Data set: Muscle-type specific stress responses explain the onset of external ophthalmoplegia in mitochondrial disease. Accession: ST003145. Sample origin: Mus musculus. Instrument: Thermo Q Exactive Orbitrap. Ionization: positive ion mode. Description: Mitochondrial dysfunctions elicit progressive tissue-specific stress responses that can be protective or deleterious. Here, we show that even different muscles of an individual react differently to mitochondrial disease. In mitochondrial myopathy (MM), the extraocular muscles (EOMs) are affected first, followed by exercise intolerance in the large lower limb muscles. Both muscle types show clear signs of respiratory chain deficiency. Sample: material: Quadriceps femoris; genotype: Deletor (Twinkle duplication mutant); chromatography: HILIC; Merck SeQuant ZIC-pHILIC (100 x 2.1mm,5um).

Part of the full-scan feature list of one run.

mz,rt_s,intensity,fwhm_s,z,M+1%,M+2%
102.091,658,2.7e5,35,-,-,-
324.129,658,2.4e5,21,-,-,-
141.051,658,1.7e5,30,-,-,-
277.140,658,1.5e5,7,-,-,-
342.140,659,1.6e6,16,1,16,-
388.182,659,1.5e6,12,1,18,-
163.060,659,8.1e5,19,-,-,-
365.106,659,6.9e5,11,-,-,-
187.072,659,4.2e5,11,-,-,-
702.267,659,3.9e5,12,1,24,-
250.094,659,3.2e5,9,-,-,-
383.077,659,2.6e5,5,-,-,-
446.187,659,2.6e5,12,-,-,-
157.074,659,2.4e5,9,-,-,-
305.072,659,1.8e5,11,-,-,-
168.069,659,1.6e5,14,-,-,-
196.081,659,1.6e5,20,-,-,-
685.239,659,1.5e5,12,-,-,-
257.153,661,1.8e5,14,-,-,-
260.053,661,1.7e5,11,-,-,-
323.029,661,1.5e5,12,-,-,-
262.104,662,1.0e6,8,-,-,-
177.087,662,6.4e5,8,-,-,-
191.066,662,5.9e5,8,-,-,-
162.076,662,5.4e5,8,-,-,-
255.065,662,2.7e5,8,-,-,-
284.197,662,2.1e5,14,-,-,-
190.108,663,1.2e6,29,-,-,-
235.093,663,1.1e6,8,-,-,-
230.043,663,9.0e5,13,-,-,-
313.151,663,8.5e5,8,-,-,-
232.130,663,6.3e5,8,-,-,-
148.097,663,6.0e5,9,-,-,-
176.067,663,3.1e5,5,-,-,-
166.046,663,3.0e5,33,-,-,-
58.065,663,2.9e5,3,-,-,-
241.155,663,2.8e5,29,-,-,-
121.069,663,2.7e5,19,-,-,-
275.172,663,2.5e5,6,-,-,-
124.041,663,2.2e5,18,-,-,-
302.081,663,2.1e5,7,-,-,-
182.058,663,2.0e5,5,-,-,-
149.024,663,1.9e5,15,-,-,-
183.102,663,1.8e5,7,-,-,-
145.061,663,1.7e5,4,-,-,-
158.081,663,1.7e5,15,-,-,-
244.093,663,1.6e5,6,-,-,-
310.096,663,1.6e5,5,-,-,-
303.178,663,1.5e5,12,-,-,-
359.157,663,1.5e5,6,-,-,-
260.136,663,1.5e5,7,-,-,-
154.053,663,1.5e5,5,-,-,-
387.010,664,1.8e6,19,1,15,-
691.171,664,1.7e6,7,1,27,-
347.230,665,1.1e6,12,1,17,-
137.040,665,5.8e5,8,-,-,-
452.118,665,3.2e5,17,-,-,-
578.090,665,2.3e5,16,-,-,-
735.057,665,2.0e5,14,-,-,-
412.051,666,6.2e5,17,-,-,-
430.061,666,2.4e5,15,-,-,-
150.092,666,1.6e5,16,-,-,-
90.055,668,2.5e6,5,-,-,-
138.043,668,2.3e6,9,1,7,-
349.077,668,1.7e6,15,1,13,-
61.040,668,1.5e6,16,-,-,-
119.035,668,8.4e5,12,-,-,-
115.039,668,7.1e5,7,-,-,-
77.453,668,5.2e5,8,-,-,-
114.055,668,3.0e5,12,-,-,-
366.081,669,5.3e5,14,-,-,-
429.041,669,4.2e5,20,-,-,-
776.083,669,4.1e5,14,-,-,-
77.454,670,2.8e6,6,-,-,-
137.050,670,2.4e6,8,1,8,14
77.566,670,5.4e5,8,-,-,-
87.262,670,5.0e5,16,-,-,-
137.004,670,3.1e5,13,-,-,-
133.050,670,2.2e5,12,-,-,-
233.067,671,2.2e6,15,1,11,-
142.026,671,1.3e6,5,-,-,-
98.984,671,7.1e5,13,-,-,-
348.360,671,1.5e5,12,-,-,-
231.027,672,2.7e6,17,1,8,-
349.037,672,2.6e6,15,-,-,-
137.049,672,2.2e6,8,1,9,8
137.052,672,9.3e5,10,-,-,-
349.232,672,4.5e5,15,-,-,-
241.049,672,4.2e5,13,-,-,-
320.092,672,4.1e5,21,-,-,-
137.053,672,4.0e5,8,-,-,-
348.885,672,3.3e5,16,-,-,-
560.143,672,3.0e5,16,-,-,-
719.073,672,1.6e5,12,-,-,-
256.166,672,1.4e5,12,-,-,-
331.044,673,2.7e5,12,-,-,-
490.074,675,2.4e6,9,1,11,-
137.042,675,1.3e6,15,-,-,-
338.077,675,3.2e5,10,-,-,-
474.069,675,1.7e5,8,-,-,-
